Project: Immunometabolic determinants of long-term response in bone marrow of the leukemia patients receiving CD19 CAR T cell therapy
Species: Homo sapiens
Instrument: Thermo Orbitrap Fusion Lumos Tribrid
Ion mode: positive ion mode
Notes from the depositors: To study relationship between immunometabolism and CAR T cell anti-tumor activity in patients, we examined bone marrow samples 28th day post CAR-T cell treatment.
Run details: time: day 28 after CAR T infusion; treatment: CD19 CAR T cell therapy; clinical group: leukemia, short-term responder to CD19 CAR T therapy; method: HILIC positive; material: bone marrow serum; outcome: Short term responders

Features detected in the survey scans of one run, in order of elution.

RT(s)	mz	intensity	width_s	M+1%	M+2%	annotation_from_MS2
245	137.0457	6.6e6	3	-	-
245	114.0612	5.3e6	3	-	-
247	122.0963	4.1e6	2	-	-	C8H12N+
251	115.0691	4.9e7	22	5	-
251	122.0963	4.4e6	10	-	-	C8H12N+
252	114.0662	1.1e9	14	0	-	C4H8N3O+
252	227.1252	9.0e7	20	8	-	C8H15N6O2+
252	115.0629	1.2e7	22	5	-
253	136.0481	4.4e6	18	-	-
257	202.1801	6.7e6	11	12	-	4-Hydroxy-1-(2-hydroxyethyl)-2,2,6,6-tetramethylpiperidine, C11H23NO2 [M+H]+
257	125.0709	2.2e6	25	-	-	C6H9N2O+
258	250.1048	3.2e6	12	12	-
260	116.1068	2.2e6	5	-	-	C6H14NO+
261	122.0964	4.3e6	9	-	-	C8H12N+
261	137.0458	8.8e7	11	6	-
261	111.0553	2.2e6	6	-	-	C5H7N2O+
263	125.0709	2.8e6	6	-	-	C6H9N2O+
265	115.0695	2.2e6	5	-	-
266	116.1069	5.4e6	6	-	-	C6H14NO+
267	265.1628	7.7e6	41	-	-
267	111.0552	3.0e6	8	-	-	C5H7N2O+
268	116.1069	5.4e6	9	-	-	C6H14NO+
269	252.0197	3.0e6	39	-	-
272	114.0662	2.0e7	2	-	-
273	122.0964	4.1e6	8	-	-
277	114.0661	1.4e7	9	-	-
277	111.0552	3.4e6	8	-	-
278	125.0709	3.8e6	26	8	10	C6H9N2O+
280	125.1073	3.1e6	23	-	-	C7H13N2+
281	83.0603	2.5e6	15	-	-
284	125.1073	3.3e6	6	10	-	C7H13N2+
284	269.0995	2.4e6	28	15	-	C17H17OS+
285	108.0556	2.7e6	9	-	-	C5H6N3+
291	83.0603	2.3e6	6	8	-
292	125.0709	3.1e6	5	-	-
295	108.0555	2.7e6	3	-	-	C5H6N3+
297	108.0556	2.9e6	3	-	-	C5H6N3+
298	125.0709	2.6e6	5	-	-	C6H9N2O+
300	74.0964	1.3e7	41	5	-
300	108.0555	2.6e6	2	-	-	C5H6N3+
300	83.0603	2.2e6	6	-	-
301	428.3734	2.2e6	6	27	-
302	111.0553	7.5e6	29	-	-	C5H7N2O+
303	426.3580	9.2e6	5	25	-	C25H48NO4+
303	114.0661	2.5e6	2	-	-
303	108.0556	2.7e6	9	-	-	C5H6N3+
303	125.0709	2.4e6	12	-	-	C6H9N2O+
303	166.0723	2.2e6	10	-	-	C6H8N5O+
305	524.3706	5.2e7	29	30	6	LPC 18:0, C26H54NO7P [M+H]+
305	546.3546	5.7e6	38	36	-
305	424.3423	4.8e6	5	32	-	C25H46NO4+
306	544.3396	1.4e7	29	34	-	C26H52NNaO7P+
307	400.3421	1.0e7	5	23	-	C23H46NO4+
308	522.3550	5.5e7	22	28	-	LPC 18:1, C26H52NO7P [M+H]+
308	398.3265	2.6e6	5	25	-	CAR 16:1, C23H43NO4 [M+H]+
309	510.3551	5.1e6	21	-	-
309	542.3230	2.5e6	19	27	-	C26H50NNaO7P+
310	520.3397	7.4e7	16	27	-	LPC 18:2, C26H50NO7P [M+H]+
311	496.3398	4.2e8	15	27	4	LPC 16:0, C24H50NO7P [M+H]+
311	313.1549	8.3e6	8	19	-	C18H20N2O3 [M+H]+
311	518.3225	8.2e6	16	29	-	C24H50NNaO7P+
311	554.3927	2.9e6	5	28	-
312	370.2952	6.1e6	5	24	-	CAR 14:1, C21H39NO4 [M+H]+
312	372.3108	2.8e6	5	27	-
312	316.2484	5.5e6	5	19	-	CAR 10:0, C17H33NO4 [M+H]+
312	729.5901	3.7e6	4	48	-	SM 36:2;O2, C41H81N2O6P [M+H]+
313	494.3244	2.3e7	14	28	-
314	247.1666	4.8e6	24	-	-	C12H19N6+
314	703.5739	1.7e7	4	43	10
314	482.3242	5.7e6	14	27	-
314	368.2794	3.7e6	4	24	-	C21H38NO4+
314	502.2925	2.3e6	46	-	-
315	701.5588	1.3e7	3	44	-	SM 34:2;O2, C39H77N2O6P [M+H]+
315	482.3605	3.6e6	6	27	-
316	468.3083	1.5e7	9	25	-	LPC 14:0, C22H46NO7P [M+H]+
316	675.5429	8.4e6	3	47	9	SM 32:1;O2, C37H75N2O6P [M+H]+
317	480.3083	2.3e6	9	31	-	C23H47NO7P+
317	344.2794	7.4e6	4	20	-
317	159.0764	5.9e6	10	8	-
317	356.2794	2.6e6	4	20	-	CAR 13:1, C20H37NO4 [M+H]+
318	111.0553	1.0e7	14	6	-	C5H7N2O+
318	342.2638	8.1e6	4	21	3	C19H36NO4+
318	478.2928	4.4e6	13	23	-	C23H45NO7P+
319	174.1026	4.2e6	5	11	-
320	480.3446	1.3e7	4	25	-	C24H51NO6P+
323	184.0734	1.5e7	6	5	-	C5H15NO4P+
323	288.2171	2.9e6	4	20	-
323	316.2483	1.1e7	5	18	-	CAR 10:0, C17H33NO4 [M+H]+
324	568.3394	9.3e6	4	40	-
324	570.3548	4.2e6	5	35	-
324	544.3397	8.7e7	4	30	-	C26H52NNaO7P+
324	582.4238	3.0e6	4	39	-
324	548.3684	3.0e6	4	26	-
325	524.3707	3.1e8	3	28	5
325	546.3548	3.1e7	4	31	-
326	522.3552	2.4e8	4	28	-	LPC 18:1, C26H52NO7P [M+H]+
326	314.2328	5.7e6	7	-	-	CAR 10:1, C17H31NO4 [M+H]+
326	580.4083	2.9e6	3	34	-
326	542.3234	7.1e6	6	30	-
327	510.3553	2.3e7	4	34	-
327	578.3930	3.1e6	3	-	-
327	520.3398	3.1e8	3	29	-
327	508.3395	5.9e6	4	27	-
327	178.2870	5.4e6	3	-	-
328	496.3399	1.6e9	3	27	5
328	518.3231	1.7e7	4	27	-	C24H50NNaO7P+
328	554.3928	1.6e7	3	27	-
328	478.3294	5.8e6	3	20	-	C24H49NO6P+
328	178.2907	5.2e6	3	-	-
328	104.1069	5.1e6	3	-	-
328	124.0841	3.5e6	3	-	-
328	124.0870	2.9e6	4	-	-
328	508.3761	8.5e6	3	26	-
328	74.0964	5.3e6	4	-	-
329	494.3245	9.0e7	3	26	-
329	94.0651	7.7e7	4	6	-	C6H8N+
329	482.3243	2.3e7	3	23	3
330	482.3604	1.5e7	3	27	-
331	468.3084	6.1e7	2	24	4	LPC 14:0, C22H46NO7P [M+H]+
331	111.0553	8.4e6	10	6	-	C5H7N2O+
331	478.2928	7.2e6	2	-	-
331	337.2739	2.4e6	2	26	-
331	526.2925	8.3e6	3	32	-	C27H45NO7P+
331	247.1442	5.0e6	5	15	-	Hypaphorine, C14H18N2O2 [M+H]+
331	528.3078	2.4e6	3	32	-	LPE 22:5, C27H46NO7P [M+H]+
332	502.2926	2.7e7	3	26	-
332	627.5344	2.3e6	2	44	-	C41H71O4+
332	504.3074	3.7e6	2	27	-
333	480.3081	2.2e7	2	25	-	LPC 15:1, C23H46NO7P [M+H]+
333	310.2014	6.2e6	5	18	2	C17H28NO4+
333	500.2761	2.4e6	2	25	-
334	478.2926	4.5e7	2	25	-
334	440.2770	2.6e6	2	19	-	LPC 12:0, C20H42NO7P [M+H]+
334	337.2737	2.5e6	2	24	-
335	454.2926	1.7e7	2	21	4	C21H45NO7P+
335	288.2170	8.2e6	4	15	2
335	540.3655	2.6e6	2	34	-
335	476.2764	2.4e6	2	26	-
335	452.2771	3.5e6	3	24	-	LPE 16:1, C21H42NO7P [M+H]+
336	86.0964	9.7e6	3	6	-	C5H12N+
338	74.0964	9.0e6	4	4	-
339	512.3342	1.6e7	4	27	4
340	338.1499	1.8e7	4	19	2	Zolpidem carboxylic acid, C19H19N3O3 [M+H]+
341	226.0936	3.1e7	5	8	1
341	152.0567	1.7e7	5	5	-	C5H6N5O+
341	248.0754	6.7e6	5	8	-
341	284.1466	5.2e6	6	11	-
341	130.0611	4.8e6	7	4	-	C4H8N3O2+
342	286.2014	1.4e7	3	15	1	C15H28NO4+
342	74.0964	8.3e6	11	-	-
342	247.1666	4.6e6	16	12	-	C12H19N6+
342	118.1226	2.8e6	13	-	-	C6H16NO+
343	414.3004	2.1e7	3	27	4	C26H40NO3+
343	472.3031	3.1e6	3	28	5
344	450.3214	8.9e6	2	26	5	C26H44NO5+
344	432.3108	8.1e6	3	28	5
345	105.1100	2.7e7	2	2	-
345	118.1226	2.3e6	5	-	-	C6H16NO+
346	104.1069	4.9e8	4	0	-
348	104.1072	8.5e7	3	-	-
348	260.1857	4.9e6	2	12	2	C13H26NO4+
351	264.1595	1.5e7	12	16	-	C15H22NO3+
352	74.0964	7.2e6	8	-	-
363	254.0595	1.5e7	3	10	4	C10H12N3O3S+
363	430.0914	1.3e7	3	18	3
363	447.1180	2.9e6	3	19	2
365	313.0854	1.6e7	2	14	4
365	265.1183	1.4e7	3	14	1	Phenylacetylglutamine, C13H16N2O4 [M+H]+
365	74.0964	2.9e6	21	-	-
371	254.0595	1.6e7	3	9	4	C10H12N3O3S+
371	430.0914	1.5e7	3	17	3
371	452.0732	7.4e6	2	18	3
371	265.1183	4.9e6	3	15	-
371	447.1180	3.8e6	3	17	-
374	118.1226	5.6e6	6	6	-	C6H16NO+
375	490.2854	3.0e6	4	22	4
376	446.2595	4.6e6	5	18	3
377	232.1545	3.3e7	4	11	1	C11H22NO4+
378	402.2333	6.6e6	5	16	3
378	267.0587	3.9e6	4	11	-
378	265.1771	2.6e6	13	-	-
379	358.2071	4.9e6	5	15	3
381	314.1810	2.5e6	4	13	2
382	402.1107	4.3e6	5	16	2	C16H18F2N3O7+
384	118.0862	2.7e6	9	-	-
386	158.1176	1.5e7	4	9	-
386	110.0600	1.4e7	4	6	-	C6H8NO+
386	137.0709	8.1e6	2	7	-	1-Methylnicotinamide, C7H9N2O [M]+
389	121.0840	4.0e7	4	9	-
389	171.1127	1.3e7	5	9	-
390	167.0895	1.1e8	4	8	-
390	166.0864	9.3e7	4	-	-
390	121.0840	5.1e7	3	7	-
390	188.0706	3.7e7	4	12	-
390	205.0971	3.2e7	4	12	-	Tryptophan, C11H12N2O2 [M+H]+
390	104.0575	6.0e6	4	7	2
390	103.0542	5.5e6	4	-	-
390	118.0651	5.3e6	5	-	-
390	227.0792	3.8e6	4	11	-
390	146.0600	2.4e6	4	11	-	C9H8NO+
